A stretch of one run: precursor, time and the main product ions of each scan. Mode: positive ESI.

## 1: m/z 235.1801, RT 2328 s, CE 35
mz	INTENSITY %
87.0516	6
86.0213	100

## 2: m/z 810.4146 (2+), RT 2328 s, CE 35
mz	INTENSITY %
1222.6012	9
1221.5077	15
1166.5677	4
1165.5522	17
1164.5601	27
1066.4283	6
1065.4747	13
994.4121	6
793.9472	7
793.1393	10
788.5865	16
787.8173	16
737.0725	84
736.3746	100
728.3964	5
727.6910	9
723.0923	14
722.3759	13
680.5862	41
679.8658	58
667.0572	5
666.0513	22
308.2079	5

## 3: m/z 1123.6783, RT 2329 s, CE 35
mz	INTENSITY %
1105.5717	24
1065.5281	100
994.5168	7

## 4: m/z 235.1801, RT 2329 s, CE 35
mz	INTENSITY %
87.0367	5
86.0425	100

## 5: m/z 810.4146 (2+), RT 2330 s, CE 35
mz	INTENSITY %
1222.4479	8
1221.4543	13
1166.5825	5
1165.4951	15
1164.5231	25
1066.5149	7
1065.3966	13
994.4324	8
794.0596	5
793.1946	9
788.5668	12
787.8089	18
737.0480	65
736.3188	100
727.6744	8
723.0931	11
722.3406	11
680.5475	33
679.8751	50
666.5901	10
665.8397	13

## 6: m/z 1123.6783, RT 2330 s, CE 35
mz	INTENSITY %
1105.6403	23
1065.5963	100
1037.6436	4
994.5609	8

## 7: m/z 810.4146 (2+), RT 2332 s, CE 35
mz	INTENSITY %
1222.5151	6
1221.5396	8
1165.5496	11
1164.5140	20
1065.4751	8
994.4261	4
794.0015	5
793.1568	4
788.5704	12
787.7834	9
737.4308	17
736.5381	100
727.5437	5
723.2927	5
722.5524	11
680.9921	8
680.0016	52
666.5649	7
665.8726	9

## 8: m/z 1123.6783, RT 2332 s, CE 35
mz	INTENSITY %
1105.5906	24
1065.6160	100
1037.5674	4
994.4847	8

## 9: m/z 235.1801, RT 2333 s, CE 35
mz	INTENSITY %
87.0287	5
86.0192	100

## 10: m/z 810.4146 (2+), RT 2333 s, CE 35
mz	INTENSITY %
1222.5422	8
1221.5444	13
1166.5544	5
1165.5327	19
1164.4780	34
1066.3896	7
1065.3499	15
994.3383	7
793.6951	13
789.0161	5
788.0377	29
737.0097	100
736.2946	94
728.5850	4
727.6596	11
723.0833	13
722.3593	12
680.9625	11
680.0495	93
666.9594	4
666.0209	25
308.1870	4

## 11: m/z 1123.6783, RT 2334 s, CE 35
mz	INTENSITY %
1105.6285	24
1065.5929	100
1037.6361	4
994.5298	7

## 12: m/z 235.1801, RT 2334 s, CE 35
mz	INTENSITY %
86.9981	6
86.0173	100

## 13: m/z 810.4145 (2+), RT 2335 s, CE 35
mz	INTENSITY %
1222.5723	10
1221.5300	16
1166.5710	7
1165.4709	17
1164.4785	35
1066.4155	8
1065.3799	17
994.4605	6
794.1733	4
793.1958	14
788.9357	7
788.0628	28
737.0397	82
736.3238	100
728.5272	4
727.6732	6
723.0567	13
722.4105	15
681.0528	14
680.4086	45
679.7936	49
666.5546	12
665.8290	14
308.2867	5

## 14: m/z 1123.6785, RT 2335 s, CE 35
mz	INTENSITY %
1105.6101	24
1065.5676	100
1037.5999	5
994.6018	7

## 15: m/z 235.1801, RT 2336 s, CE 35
mz	INTENSITY %
86.9988	6
86.0100	100

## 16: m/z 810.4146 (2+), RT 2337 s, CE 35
mz	INTENSITY %
1222.5574	8
1221.5283	12
1166.5720	5
1165.5212	16
1164.4438	28
1066.4396	8
1065.4025	13
994.4221	7
793.8549	4
793.1246	10
789.0309	4
788.0311	27
737.0524	65
736.3536	100
727.9019	10
722.6064	20
680.4673	47
679.7769	46
666.0299	22
308.1779	4

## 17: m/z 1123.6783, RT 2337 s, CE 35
mz	INTENSITY %
1105.5967	23
1065.5603	100
1037.5216	5
994.5066	7

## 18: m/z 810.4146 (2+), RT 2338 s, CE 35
mz	INTENSITY %
1222.5707	7
1221.5000	13
1166.4780	6
1165.5010	12
1164.5155	32
1066.4836	5
1065.4673	15
994.3835	7
793.5171	9
792.8506	4
788.5406	17
787.7745	14
737.0654	76
736.3325	100
727.9906	6
723.2034	14
722.3941	11
680.9960	12
679.9946	80
666.5150	11
665.8437	16
308.1345	5

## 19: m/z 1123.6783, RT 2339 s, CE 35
mz	INTENSITY %
1105.5540	24
1065.5721	100
994.4902	7

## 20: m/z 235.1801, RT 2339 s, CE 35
mz	INTENSITY %
87.1009	5
86.0126	100

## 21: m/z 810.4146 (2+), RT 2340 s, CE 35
mz	INTENSITY %
1222.4873	6
1221.4200	10
1165.5293	13
1164.4846	21
1066.5070	5
1065.4220	9
994.3846	4
794.0623	6
793.2045	9
788.5469	12
787.7720	11
737.4957	19
736.4985	100
727.7004	4
723.0362	9
722.3607	7
680.4969	29
679.7808	32
666.0663	16

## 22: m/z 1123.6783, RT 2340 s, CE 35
mz	INTENSITY %
1105.5825	26
1065.5295	100
1037.6370	4
994.5579	7

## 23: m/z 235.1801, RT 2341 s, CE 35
mz	INTENSITY %
87.0101	5
86.0594	100

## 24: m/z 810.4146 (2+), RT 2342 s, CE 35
mz	INTENSITY %
1222.5298	7
1221.5269	13
1166.4915	5
1165.5227	16
1164.4133	34
1066.3762	9
1065.4060	13
994.4600	6
793.2383	10
788.5430	16
787.8105	13
737.0021	77
736.3662	100
728.4892	5
727.6478	6
722.9768	14
722.3611	9
680.5613	50
679.7728	51
666.1217	24
308.1343	5

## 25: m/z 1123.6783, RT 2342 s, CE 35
mz	INTENSITY %
1105.6328	24
1065.5674	100
1037.6464	4
994.5605	7

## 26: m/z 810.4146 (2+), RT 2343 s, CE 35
mz	INTENSITY %
1222.5728	5
1221.5469	9
1165.5195	13
1164.4619	20
1066.4862	5
1065.3979	8
793.5721	5
788.5822	10
787.8655	12
737.4355	16
736.5368	100
722.5862	14
681.0662	4
680.4152	22
679.7790	31
666.5576	7
665.8716	8

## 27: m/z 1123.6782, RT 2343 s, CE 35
mz	INTENSITY %
1105.6118	24
1065.5818	100
1037.6605	4
994.5786	7

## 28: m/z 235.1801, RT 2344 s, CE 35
mz	INTENSITY %
87.0904	5
85.9909	100

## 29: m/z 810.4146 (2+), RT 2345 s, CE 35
mz	INTENSITY %
1222.5748	9
1221.4406	14
1166.4406	5
1165.4429	17
1164.4780	33
1066.4027	7
1065.4651	16
994.4621	6
794.0065	6
793.1227	11
788.0574	26
737.0535	82
736.3639	100
728.0807	9
722.9843	16
722.3464	10
681.0516	8
680.4175	38
679.8080	53
666.0344	24
308.1702	4

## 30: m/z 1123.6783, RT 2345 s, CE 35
mz	INTENSITY %
1105.6418	23
1065.5867	100
1037.5529	4
994.5260	8

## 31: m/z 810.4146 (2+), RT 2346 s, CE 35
mz	INTENSITY %
1222.5244	10
1221.4846	15
1166.4451	6
1165.4506	19
1164.4766	29
1066.4023	7
1065.4238	13
994.3510	7
794.0468	4
793.1541	12
788.5887	14
787.8224	15
737.0406	83
736.3796	100
727.6918	9
722.6059	22
680.4911	47
679.8065	50
666.5758	13
665.8295	14

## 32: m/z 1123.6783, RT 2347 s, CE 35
mz	INTENSITY %
1105.6176	24
1065.5985	100
1037.5720	5
994.5338	7

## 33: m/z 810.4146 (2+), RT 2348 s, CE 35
mz	INTENSITY %
1222.5015	10
1221.5392	14
1166.5103	7
1165.5046	18
1164.4971	30
1066.4559	8
1065.3542	11
994.3264	6
793.6243	10
792.7313	5
789.0821	5
788.1349	31
737.9404	4
737.0482	79
736.3663	100
727.8193	9
723.1285	12
722.3484	11
680.5598	47
679.7737	45
666.0979	24

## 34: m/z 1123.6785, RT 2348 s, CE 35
mz	INTENSITY %
1105.6288	24
1065.5806	100
1037.5292	4
994.4895	7

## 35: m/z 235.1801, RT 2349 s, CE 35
mz	INTENSITY %
87.0991	5
86.0384	100

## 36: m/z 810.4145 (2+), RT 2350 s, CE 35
mz	INTENSITY %
1222.5422	6
1221.4893	8
1165.4287	12
1164.4114	20
1065.3934	8
994.3356	5
793.1081	7
788.1463	21
737.4965	11
736.5687	100
728.0546	4
723.1329	6
722.4435	8
681.0222	8
680.0107	51
666.4543	9
665.8221	8

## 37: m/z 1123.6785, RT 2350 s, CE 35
mz	INTENSITY %
1105.5862	25
1065.5892	100
1037.6244	4
994.5520	7

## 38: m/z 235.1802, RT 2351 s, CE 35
mz	INTENSITY %
87.0114	5
86.0477	100

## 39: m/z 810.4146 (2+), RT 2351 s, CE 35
mz	INTENSITY %
1222.5454	5
1221.4786	8
1165.4934	12
1164.4653	18
1065.4231	8
793.1893	7
788.6332	8
787.8162	10
737.4561	14
736.5536	100
727.8028	5
722.5884	12
681.0417	6
680.3914	21
679.7229	29
666.0372	12

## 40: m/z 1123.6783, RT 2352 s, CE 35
mz	INTENSITY %
1105.5736	23
1065.5724	100
1037.5808	4
994.5574	6

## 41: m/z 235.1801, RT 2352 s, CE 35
mz	INTENSITY %
87.0756	5
86.0253	100

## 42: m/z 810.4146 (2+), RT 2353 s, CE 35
mz	INTENSITY %
1222.5449	5
1221.4907	7
1165.4733	11
1164.4907	18
1065.4520	7
793.2194	5
788.5629	10
787.8464	9
736.7083	100
727.7261	4
722.5761	12
680.5732	22
679.8329	29
666.6447	6
665.8943	11

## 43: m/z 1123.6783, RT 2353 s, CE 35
mz	INTENSITY %
1105.5814	23
1065.5530	100
994.5482	8

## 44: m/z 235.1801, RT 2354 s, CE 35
mz	INTENSITY %
87.0114	5
86.0239	100

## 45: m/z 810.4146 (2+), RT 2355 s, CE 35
mz	INTENSITY %
1222.5149	9
1221.5131	13
1166.5342	5
1165.5157	16
1164.5121	32
1066.3926	7
1065.3784	13
994.4139	7
793.5543	9
792.7516	4
788.9147	5
788.0685	27
737.0295	79
736.3310	100
727.7382	8
722.6054	23
680.5744	38
679.8273	56
666.5859	12
665.8923	14

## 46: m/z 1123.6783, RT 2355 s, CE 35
mz	INTENSITY %
1105.6223	25
1065.5889	100
1037.5662	4
994.5460	8

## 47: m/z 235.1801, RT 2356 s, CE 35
mz	INTENSITY %
87.0823	5
86.0312	100

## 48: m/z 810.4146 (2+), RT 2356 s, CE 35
mz	INTENSITY %
1222.5697	5
1221.5935	10
1165.5164	11
1164.4812	20
1066.4158	5
1065.3916	7
793.5609	6
788.0635	15
737.4487	15
736.5349	100
727.7188	6
723.0795	9
722.3079	8
680.9001	7
680.0312	53
666.5714	7
665.8688	9

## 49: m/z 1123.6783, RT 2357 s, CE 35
mz	INTENSITY %
1105.5972	24
1065.5654	100
1037.5906	5
994.4978	8

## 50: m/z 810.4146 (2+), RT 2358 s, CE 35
mz	INTENSITY %
1222.5226	5
1221.4556	8
1165.4604	11
1164.3966	17
1066.4805	4
1065.4249	8
994.3843	5
793.1606	8
788.9567	4
788.0898	15
737.4740	12
736.5689	100
727.7116	4
722.7812	14
680.5356	31
679.7960	33
666.5493	7
665.8431	8

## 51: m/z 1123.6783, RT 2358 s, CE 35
mz	INTENSITY %
1105.6334	25
1065.6082	100
1037.5959	4
994.5068	7

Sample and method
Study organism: Cucurbita maxima
MS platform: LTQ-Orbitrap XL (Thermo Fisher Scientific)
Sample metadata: tissue: fruit; isolate: KDRI2022_SE67_CM0001; organism: Cucurbita maxima; treatment: raw
Title: LC-MS analysis of boiled squash
